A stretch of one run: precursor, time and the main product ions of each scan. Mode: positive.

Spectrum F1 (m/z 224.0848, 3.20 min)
strong (>30%): 179.0626
medium (5-30%): 133.0067 133.9965 152.0536 180.0616 186.9979 197.0733 207.0575 212.0597 224.0867

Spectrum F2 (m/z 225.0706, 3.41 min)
strong (>30%): 179.0626
medium (5-30%): 152.0511 180.0649 197.0711 207.0575 225.0680
weak (<5%): 153.0479 170.0614 171.0579 208.0605

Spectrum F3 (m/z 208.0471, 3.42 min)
strong (>30%): 179.0615 190.0343
medium (5-30%): 120.0441 125.0394 128.0580 130.0420 152.0479 153.0496 170.0633 171.0574

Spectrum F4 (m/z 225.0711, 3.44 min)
strong (>30%): 179.0631
medium (5-30%): 152.0506 180.0638 197.0736 207.0573 225.0681
weak (<5%): 153.0472 170.0616 171.0577 208.0603

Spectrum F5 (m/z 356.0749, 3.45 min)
strong (>30%): 179.0606 207.0557 225.0667 262.0497 273.0554
medium (5-30%): 237.0379 253.0460 255.0466 291.0646 317.0469

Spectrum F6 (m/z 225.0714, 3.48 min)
strong (>30%): 179.0629
medium (5-30%): 152.0508 180.0645 197.0712 207.0578 225.0680
weak (<5%): 153.0477 170.0603 171.0568 208.0596

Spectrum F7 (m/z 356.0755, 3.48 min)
strong (>30%): 179.0612 207.0597 225.0657 253.0511 255.0504 262.0522 273.0561
medium (5-30%): 208.0545 274.0627 291.0660

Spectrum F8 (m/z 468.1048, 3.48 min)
strong (>30%): 244.1321 247.0494
medium (5-30%): 162.0583 207.0576 225.0651 253.0443 262.0510 265.0673 273.0595 317.0477

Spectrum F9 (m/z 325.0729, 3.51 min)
strong (>30%): 146.0278 172.0417 190.0308
medium (5-30%): 114.0348 163.0262 179.0625 180.0499 191.0344 222.0014 279.0514

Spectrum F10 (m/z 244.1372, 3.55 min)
strong (>30%): 158.0617 159.0703 184.0781
medium (5-30%): 156.0836 172.0740 174.0557 175.0604 183.0762 185.0846 212.1148

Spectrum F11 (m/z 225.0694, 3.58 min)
strong (>30%): 179.0604
medium (5-30%): 170.0608 172.0533 180.0607 197.0742 198.0695 207.0542 208.0658 212.0643 225.0663

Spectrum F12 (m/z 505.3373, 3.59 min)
strong (>30%): 505.3340
medium (5-30%): 70.0619 159.9987 254.8752 303.9896 313.1483 393.7860 401.8333 438.1656 503.3185

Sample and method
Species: Pseudomonas aeruginosa
Acquired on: microTOF LC
Genotype: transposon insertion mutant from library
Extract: ethyl acetate/methanol
Strain: PA14
Data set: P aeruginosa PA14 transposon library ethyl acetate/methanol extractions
